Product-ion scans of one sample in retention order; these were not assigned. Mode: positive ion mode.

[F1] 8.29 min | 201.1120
111.1229 (288), 129.0966 (934), 147.0759 (79), 155.0891 (73), 157.0521 (31), 165.1890 (25), 169.0202 (59), 171.0592 (56), 173.1148 (25), 183.1400 (999)

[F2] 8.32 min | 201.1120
101.1146 (42), 111.1211 (296), 129.0735 (932), 147.0742 (62), 155.0502 (79), 157.0237 (30), 165.1148 (25), 169.1273 (71), 170.9980 (68), 173.1006 (38), 183.0998 (999)

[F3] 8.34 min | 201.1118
101.1254 (45), 111.0782 (292), 129.0483 (958), 147.0768 (74), 155.0240 (81), 157.0008 (39), 165.0634 (32), 169.0156 (54), 171.0242 (66), 173.0649 (32), 183.0936 (999)

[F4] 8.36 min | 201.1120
101.1078 (39), 111.1023 (271), 129.0938 (946), 147.0772 (65), 155.0514 (82), 157.0750 (28), 165.1659 (24), 169.0336 (61), 171.0114 (68), 173.0898 (34), 183.0779 (999)

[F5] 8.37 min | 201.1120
111.0712 (280), 129.0293 (928), 147.0271 (71), 153.1398 (24), 155.0365 (77), 157.1121 (40), 165.1296 (25), 169.0250 (53), 171.0190 (65), 173.0520 (22), 183.0843 (999)

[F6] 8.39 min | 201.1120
101.1012 (39), 111.0739 (295), 129.0634 (926), 147.0430 (70), 153.0999 (22), 155.0310 (83), 156.9809 (44), 165.0820 (27), 168.9883 (67), 170.9581 (76), 173.0773 (28), 183.0736 (999)

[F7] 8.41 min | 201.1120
101.0579 (42), 111.0831 (309), 129.0601 (962), 147.0445 (72), 155.0255 (115), 156.9727 (42), 165.0853 (27), 169.0170 (80), 170.9799 (100), 173.0450 (29), 183.0818 (999), 183.7806 (33)

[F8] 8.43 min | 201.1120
101.0842 (43), 111.0723 (266), 129.0616 (954), 147.0600 (68), 155.0013 (116), 156.9802 (43), 165.1537 (29), 169.0465 (60), 170.9820 (91), 173.0789 (37), 183.1029 (999)

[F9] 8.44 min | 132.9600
86.1209 (93), 87.0491 (124), 87.9990 (40), 88.9251 (999), 90.0022 (29), 97.0794 (26), 101.0968 (239), 105.0883 (119), 115.0562 (45)

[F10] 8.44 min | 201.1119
101.1250 (39), 111.0823 (262), 129.1099 (900), 147.0793 (64), 155.0457 (101), 157.1433 (43), 165.1021 (26), 169.0618 (57), 170.9626 (83), 173.1525 (40), 183.1070 (999)

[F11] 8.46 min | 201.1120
101.0720 (42), 111.1121 (247), 129.0662 (837), 147.0618 (69), 155.0035 (109), 157.0119 (46), 165.0745 (31), 169.0251 (51), 171.0020 (92), 173.0890 (34), 183.1038 (999)

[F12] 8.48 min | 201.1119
101.0918 (38), 111.0594 (279), 129.0692 (945), 147.0467 (62), 155.0422 (158), 156.9471 (48), 168.9970 (56), 170.9576 (104), 173.0833 (32), 183.0914 (999)

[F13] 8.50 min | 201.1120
101.0845 (39), 111.1231 (280), 129.0615 (936), 147.0455 (83), 155.0552 (140), 157.0036 (40), 165.1795 (28), 169.0270 (64), 171.0152 (112), 171.9930 (22), 173.0736 (31), 183.1016 (999)

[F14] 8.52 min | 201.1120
101.0928 (39), 111.1008 (290), 129.0947 (965), 147.1002 (64), 153.0798 (20), 155.0354 (121), 157.0326 (42), 165.1227 (34), 169.0525 (51), 171.0061 (94), 173.1577 (33), 183.1349 (999)

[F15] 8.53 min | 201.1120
101.0966 (39), 111.0823 (280), 129.0697 (941), 147.0966 (64), 155.0496 (139), 156.9710 (41), 165.1657 (21), 168.9810 (61), 171.0083 (90), 173.0456 (36), 183.0690 (999)

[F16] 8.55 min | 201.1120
101.0785 (35), 111.0647 (249), 129.0353 (905), 145.1650 (22), 147.0134 (67), 155.0607 (129), 156.9985 (53), 169.1031 (57), 170.9559 (90), 172.0339 (22), 173.1514 (30), 183.0710 (999)

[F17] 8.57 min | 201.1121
101.1178 (38), 111.1067 (238), 129.0852 (830), 147.1074 (51), 155.0779 (101), 157.0492 (35), 165.1904 (27), 169.0612 (51), 171.1096 (80), 173.1105 (29), 183.1573 (999)

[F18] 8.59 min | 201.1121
101.0951 (46), 111.1109 (270), 129.1013 (844), 147.0930 (67), 155.0258 (119), 157.0233 (44), 165.1059 (21), 169.0150 (64), 171.0349 (79), 173.1108 (37), 183.1154 (999)

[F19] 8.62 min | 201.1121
101.1238 (37), 111.1012 (269), 129.0818 (903), 147.0387 (54), 155.0528 (105), 157.1028 (45), 169.0632 (63), 171.0247 (78), 173.0786 (33), 183.1113 (999)

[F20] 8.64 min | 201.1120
101.0898 (39), 111.0409 (259), 129.0427 (889), 147.1253 (68), 153.0869 (27), 155.0302 (92), 156.9884 (39), 165.0602 (31), 169.0111 (50), 171.0051 (64), 173.0861 (29), 183.0844 (999)

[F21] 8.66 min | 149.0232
93.0619 (27), 107.0973 (103), 117.0103 (305), 119.0428 (20), 121.0394 (999), 131.0386 (83)

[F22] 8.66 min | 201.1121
101.1226 (40), 111.0837 (263), 129.0661 (895), 147.0617 (78), 155.0115 (77), 156.9597 (36), 169.0075 (67), 170.9798 (70), 173.0722 (33), 183.0983 (999)

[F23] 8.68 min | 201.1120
111.0897 (291), 129.0984 (902), 147.0771 (68), 155.0662 (88), 157.0229 (43), 165.1395 (22), 169.0759 (59), 171.0263 (57), 173.0813 (35), 183.1209 (999)

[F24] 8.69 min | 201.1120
101.0971 (46), 111.0890 (276), 129.0523 (895), 147.0653 (75), 155.0627 (80), 157.0321 (40), 165.0885 (24), 169.0038 (63), 171.0349 (56), 173.0600 (28), 183.0903 (999)

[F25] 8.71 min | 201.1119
101.0687 (36), 111.0584 (254), 129.0565 (879), 147.0356 (78), 155.0524 (77), 156.9842 (36), 168.9722 (72), 170.9881 (49), 173.0988 (37), 183.0728 (999)

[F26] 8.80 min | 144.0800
74.0196 (31), 82.9971 (27), 85.0979 (63), 98.1317 (969), 99.0728 (175), 100.0716 (151), 100.9596 (363), 102.1370 (189), 103.0849 (49), 111.1033 (122), 112.0705 (999), 113.0711 (65), 115.1320 (132), 116.1239 (467), 117.0882 (764), 126.0828 (648), 127.0674 (631), 129.0953 (75)

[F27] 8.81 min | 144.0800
58.0677 (87), 72.0246 (42), 83.9737 (369), 99.1251 (293), 101.0182 (244), 112.1205 (519), 113.1370 (97), 115.1127 (36), 117.1589 (999), 126.1579 (174), 127.1494 (662), 128.0869 (28)

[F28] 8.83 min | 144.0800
83.0775 (48), 100.1359 (34), 100.9445 (189), 111.0807 (52), 112.1078 (580), 113.0092 (36), 114.0225 (39), 116.1121 (172), 117.1390 (999), 118.0263 (96), 125.1041 (31), 126.0927 (148), 127.1584 (815), 128.1274 (90)

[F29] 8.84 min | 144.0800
100.0665 (32), 101.0325 (86), 107.0969 (28), 112.0489 (564), 115.0466 (53), 116.1497 (201), 117.1559 (999), 127.0833 (733), 133.0445 (32)

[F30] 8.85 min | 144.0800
71.0878 (229), 85.0063 (534), 100.1048 (554), 101.0042 (286), 112.0651 (999), 115.0092 (102), 116.1263 (547), 126.1332 (523), 127.9827 (545)

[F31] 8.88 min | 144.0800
84.0960 (324), 100.9083 (81), 112.0309 (290), 113.0308 (131), 114.9530 (92), 117.1227 (999), 126.1653 (145), 127.1670 (613)

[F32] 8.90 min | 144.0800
74.0300 (73), 86.0030 (43), 98.0523 (500), 99.0776 (608), 100.9932 (324), 102.9710 (53), 112.0482 (403), 116.1155 (424), 117.0213 (583), 118.1465 (295), 126.1594 (415), 127.1081 (999), 127.9565 (56)

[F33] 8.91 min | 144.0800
83.0938 (68), 85.1171 (36), 97.0439 (63), 99.1315 (372), 101.0787 (162), 102.0466 (132), 103.1252 (51), 112.0942 (754), 113.0833 (24), 126.1414 (485), 127.1181 (999), 129.0819 (35), 131.0272 (48)

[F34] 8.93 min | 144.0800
59.0583 (21), 85.0450 (103), 98.1282 (719), 99.0683 (313), 101.0715 (224), 102.1085 (180), 103.1025 (23), 109.1043 (85), 112.0960 (979), 113.0230 (82), 114.0874 (43), 115.1306 (113), 116.0581 (421), 117.1488 (153), 118.0540 (23), 126.1578 (366), 127.0358 (999)

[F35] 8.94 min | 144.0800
74.0509 (55), 84.0952 (423), 85.0504 (103), 88.1182 (80), 98.0793 (797), 99.0485 (554), 101.0659 (533), 102.0509 (129), 109.0624 (54), 111.1086 (91), 112.0401 (999), 112.9527 (109), 115.0174 (162), 116.1374 (342), 117.1535 (174), 126.0449 (427), 127.0894 (901), 128.0389 (57)

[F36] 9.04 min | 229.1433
101.1014 (24), 111.0888 (57), 129.1028 (336), 141.1468 (41), 147.0904 (404), 166.9997 (22), 183.0057 (84), 185.0732 (23), 186.1051 (22), 193.1707 (99), 197.0797 (58), 201.0871 (42), 211.1630 (999)

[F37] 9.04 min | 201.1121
101.1311 (34), 111.1035 (261), 129.1174 (833), 147.1478 (44), 155.0695 (35), 156.9909 (45), 165.2110 (26), 169.0407 (60), 171.0910 (27), 173.0728 (37), 183.1350 (999), 186.0931 (35)

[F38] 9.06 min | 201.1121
101.0683 (38), 111.0719 (259), 129.0332 (848), 147.0707 (49), 155.0909 (42), 157.0780 (52), 165.1048 (28), 168.9925 (65), 171.0162 (22), 173.1159 (38), 183.0749 (999), 186.0783 (36)

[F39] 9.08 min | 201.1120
101.0952 (36), 111.1005 (264), 129.0907 (870), 147.1760 (62), 153.1850 (24), 155.0609 (36), 157.0009 (55), 169.1322 (62), 173.1206 (32), 183.0796 (999), 186.1132 (45)

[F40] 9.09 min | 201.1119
101.0539 (43), 111.0775 (281), 129.0637 (879), 147.0899 (71), 155.0814 (43), 157.0338 (58), 159.1017 (22), 165.1175 (31), 169.0746 (75), 170.9359 (28), 173.1279 (45), 183.0885 (999), 186.2097 (46)

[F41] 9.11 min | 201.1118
101.0816 (38), 111.0432 (235), 129.0477 (856), 147.0302 (64), 155.0950 (47), 156.9992 (45), 169.0342 (74), 171.0384 (29), 173.0852 (42), 183.0868 (999), 186.0749 (52)

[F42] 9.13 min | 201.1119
101.1005 (39), 111.0872 (288), 129.0768 (838), 147.0870 (76), 153.1377 (27), 155.0457 (45), 157.0140 (37), 165.2067 (26), 169.0648 (70), 171.1460 (21), 173.1268 (43), 183.0741 (999), 184.1111 (30), 186.1075 (42)

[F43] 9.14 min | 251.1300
167.1486 (21), 191.0242 (54), 193.2299 (22), 194.1227 (26), 205.0382 (98), 206.0703 (20), 207.0091 (51), 208.9976 (31), 215.1947 (25), 218.9639 (209), 222.9974 (999), 233.1824 (147), 237.0144 (24)

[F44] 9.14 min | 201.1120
101.1144 (48), 111.0839 (263), 129.0724 (904), 147.0687 (66), 155.0500 (41), 157.1227 (31), 165.1466 (34), 169.0465 (68), 170.9976 (28), 173.0854 (47), 183.1295 (999), 186.0100 (49)

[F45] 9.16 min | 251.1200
191.0310 (47), 193.1870 (20), 194.1735 (23), 204.9615 (95), 206.1225 (35), 207.0894 (51), 209.0645 (47), 219.0533 (203), 223.0227 (999), 233.1460 (152), 237.1235 (24)

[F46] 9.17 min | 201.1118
111.1006 (256), 129.0891 (842), 147.0475 (75), 155.1854 (39), 157.1056 (39), 169.0329 (69), 171.1294 (25), 173.1943 (49), 183.1073 (999), 186.1389 (43)

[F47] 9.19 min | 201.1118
101.1026 (48), 111.0811 (260), 129.0815 (871), 145.1725 (22), 147.0669 (59), 155.0292 (40), 156.9801 (53), 159.1479 (28), 165.0915 (32), 169.0995 (68), 171.0252 (48), 173.0643 (47), 183.1094 (999), 186.1125 (44)

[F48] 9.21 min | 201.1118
101.1036 (44), 111.0817 (261), 129.1051 (891), 147.0850 (71), 153.1656 (23), 155.0455 (43), 157.0674 (38), 159.1885 (23), 165.1923 (28), 168.9774 (63), 171.0881 (38), 173.0894 (32), 183.1207 (999), 186.1318 (34)

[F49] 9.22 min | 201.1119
111.0675 (228), 129.0902 (852), 145.1442 (46), 147.0720 (50), 155.0378 (43), 157.0039 (35), 169.0421 (67), 171.0423 (33), 173.0942 (33), 183.0931 (999), 186.0984 (29)

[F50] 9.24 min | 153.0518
83.0387 (65), 93.1237 (111), 95.1319 (58), 97.1010 (86), 107.1338 (188), 110.1100 (52), 111.0704 (188), 121.0339 (999), 123.0670 (36), 125.0760 (675), 126.0452 (23), 135.0626 (962), 136.1326 (93), 139.1210 (82)

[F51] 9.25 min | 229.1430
111.1026 (73), 129.1009 (393), 141.1113 (54), 147.0696 (448), 183.0334 (25), 185.1945 (25), 186.1369 (22), 187.1689 (45), 193.1192 (123), 197.1193 (43), 201.1363 (34), 211.1184 (999)

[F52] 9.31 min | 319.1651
130.1141 (703), 144.1360 (37), 176.0968 (858), 260.1683 (999)

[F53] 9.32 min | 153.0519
93.1273 (133), 95.1221 (58), 97.1086 (58), 107.0755 (102), 121.0545 (999), 123.0380 (46), 125.0948 (496), 135.0839 (824), 136.1298 (52), 139.0507 (60)

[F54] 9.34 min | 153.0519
81.0796 (50), 83.1048 (35), 93.0881 (80), 95.1256 (37), 97.1116 (71), 107.1311 (155), 109.0877 (93), 111.1231 (161), 121.0520 (999), 123.0910 (50), 125.0684 (539), 134.0506 (27), 135.0811 (811), 136.1624 (26), 139.0607 (74)

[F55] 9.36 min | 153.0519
107.1069 (144), 109.0664 (71), 111.0688 (142), 121.0665 (999), 123.0738 (37), 124.0778 (23), 125.1176 (477), 135.0736 (834), 139.1310 (93)

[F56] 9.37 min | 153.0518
107.1196 (137), 111.0982 (135), 121.0564 (999), 122.1056 (34), 123.0591 (36), 124.1631 (30), 125.0846 (434), 135.0679 (677), 136.0053 (54), 139.0774 (59)

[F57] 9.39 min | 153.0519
83.1162 (34), 97.1061 (30), 107.0887 (145), 109.0745 (58), 110.0748 (33), 111.0788 (181), 121.0253 (999), 125.0309 (499), 135.0505 (841), 136.0758 (33), 139.1582 (65)

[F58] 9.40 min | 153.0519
83.0789 (43), 93.1026 (111), 95.0907 (63), 97.0931 (67), 107.0936 (134), 108.1210 (23), 110.0897 (28), 111.1045 (196), 121.0485 (999), 122.1195 (24), 123.0380 (33), 125.0613 (597), 135.0486 (920), 136.0557 (32), 139.0766 (87)

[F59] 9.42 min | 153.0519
79.0833 (21), 93.0995 (158), 95.0805 (65), 97.0648 (52), 108.0572 (35), 111.0863 (257), 121.0294 (999), 122.9601 (25), 124.1319 (23), 125.0780 (562), 134.0688 (24), 135.0846 (872), 136.1241 (45), 139.1220 (140)

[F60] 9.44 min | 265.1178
136.1183 (55), 147.1367 (119), 219.1620 (90), 220.1581 (23), 223.1116 (21), 247.2858 (999)

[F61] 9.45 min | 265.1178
136.1590 (62), 147.1370 (110), 219.1751 (100), 220.1574 (24), 223.1012 (22), 247.2794 (999)

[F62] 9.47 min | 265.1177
130.1321 (999), 136.1443 (32), 147.1403 (79), 219.1767 (75), 223.0855 (21), 237.1038 (21), 247.2503 (708)

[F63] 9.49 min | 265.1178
129.1298 (115), 130.0538 (626), 136.1016 (23), 147.0827 (53), 219.1018 (49), 223.0262 (20), 237.0342 (29), 247.1916 (455), 248.1181 (999)

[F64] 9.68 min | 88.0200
56.0338 (933), 57.0675 (999), 58.0675 (969), 59.0133 (724), 61.0742 (850), 75.0063 (379), 77.0350 (455)

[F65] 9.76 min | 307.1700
119.0998 (45), 151.1695 (34), 165.1454 (42), 237.1611 (28), 247.2503 (64), 248.1074 (93), 251.2682 (42), 257.2667 (61), 261.1479 (49), 263.1904 (119), 271.2029 (42), 275.0363 (999), 277.1130 (45), 279.1757 (45), 288.2544 (49), 289.2176 (298), 292.3159 (27), 293.1610 (32)

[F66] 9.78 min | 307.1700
119.0668 (43), 163.1353 (51), 165.1367 (47), 195.0073 (28), 237.1776 (53), 243.1234 (32), 247.2181 (77), 248.1036 (117), 249.1786 (33), 251.2336 (38), 261.1474 (100), 262.9756 (233), 271.2773 (44), 275.1055 (999), 277.1328 (31), 279.2318 (56), 288.2576 (43), 289.2958 (313)

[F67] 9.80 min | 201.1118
101.0775 (41), 111.0910 (286), 129.0368 (879), 147.0552 (65), 155.0809 (28), 157.0387 (32), 165.0788 (26), 169.0329 (119), 171.0489 (32), 173.0901 (55), 183.0639 (999), 183.9799 (25)

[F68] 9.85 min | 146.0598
100.1202 (140), 103.0918 (23), 104.9694 (117), 114.0421 (74), 114.9514 (118), 116.9680 (76), 118.0663 (183), 119.1052 (35), 128.0635 (999), 129.0179 (132)

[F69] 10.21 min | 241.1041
131.1274 (135), 132.1439 (168), 180.0403 (166), 181.1973 (158), 185.2201 (107), 194.1156 (119), 195.0591 (140), 197.0532 (134), 198.1435 (86), 205.2177 (104), 209.1303 (999), 211.1047 (128), 212.2570 (134), 213.0399 (245), 222.1094 (202), 223.1190 (825), 225.2143 (87), 226.1854 (104)

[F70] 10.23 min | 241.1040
132.0889 (68), 179.0565 (331), 180.0501 (874), 181.0959 (360), 193.1027 (134), 194.0905 (513), 195.1345 (406), 197.0843 (306), 198.1071 (84), 205.1688 (88), 209.0814 (652), 211.0243 (73), 213.1029 (270), 221.1735 (68), 222.1122 (812), 223.1112 (999), 224.0946 (62), 226.2503 (116)

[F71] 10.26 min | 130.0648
57.0650 (44), 70.1023 (116), 74.0665 (498), 82.0019 (20), 84.0673 (999), 85.1011 (103), 86.1111 (102), 86.9350 (244), 97.0536 (120), 98.0650 (191), 101.1108 (111), 103.0485 (484), 112.1139 (435), 113.1048 (239)

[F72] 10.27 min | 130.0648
84.1042 (999), 86.1076 (190), 87.0335 (521), 89.0039 (34), 101.0114 (61), 102.0539 (459), 104.1176 (48), 117.1014 (42)

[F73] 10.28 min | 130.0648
56.9553 (87), 87.1004 (720), 91.0975 (72), 99.0522 (88), 103.1331 (999), 109.0252 (51), 127.1659 (84)

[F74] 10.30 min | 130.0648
74.0298 (999), 74.9565 (126), 85.0756 (244), 87.0513 (257), 88.1157 (174), 95.0464 (33), 99.0598 (172), 102.1078 (289), 103.1428 (369), 112.1130 (345)

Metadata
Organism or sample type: Homo sapiens
Instrument: LTQ Orbitrap Velos (Thermo Scientific)
Sample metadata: material: maternal plasma
Dataset: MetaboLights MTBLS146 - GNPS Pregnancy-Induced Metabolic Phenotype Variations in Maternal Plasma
